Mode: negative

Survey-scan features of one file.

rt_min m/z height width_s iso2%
0.08 115.920 6.0e0 7 -
0.08 546.717 2.0e0 5 -
0.09 136.917 3.0e0 5 -
0.09 138.012 3.0e0 5 -
0.10 162.943 6.5e0 5 -
0.12 134.989 1.0e1 3 -
0.12 156.897 8.1e0 3 -
0.12 218.870 8.1e0 5 -
0.12 118.988 7.5e0 5 -
0.13 190.927 1.9e1 4 -
0.13 333.787 5.1e0 3 -
0.14 102.950 3.0e1 17 -
0.14 173.873 1.6e1 4 -
0.14 183.013 1.3e1 3 -
0.14 128.933 4.1e0 6 -
0.14 195.921 2.0e0 9 -
0.15 112.984 4.1e0 3 -
0.15 100.960 3.0e0 4 -
0.17 174.881 6.1e0 5 -
0.18 146.941 2.6e1 10 -
0.20 100.936 7.1e0 7 -
0.20 334.788 4.1e0 6 -
0.22 148.903 4.1e0 2 -
0.23 118.990 8.1e0 4 -
0.24 162.895 1.4e1 8 -
0.24 515.702 3.0e0 5 -
0.25 101.945 6.1e0 7 -
0.25 173.876 1.8e1 4 -
0.25 146.937 1.7e1 4 -
0.25 134.864 7.1e0 4 -
0.25 159.898 6.1e0 5 -
0.25 158.892 5.1e0 4 -
0.26 165.912 5.1e0 4 -
0.27 218.881 1.1e1 4 -
0.27 145.930 9.1e0 5 -
0.27 162.931 3.0e0 4 -
0.27 213.837 3.0e0 3 -
0.28 160.893 8.1e0 9 -
0.30 182.906 2.0e0 4 -
0.32 210.952 6.1e0 6 -
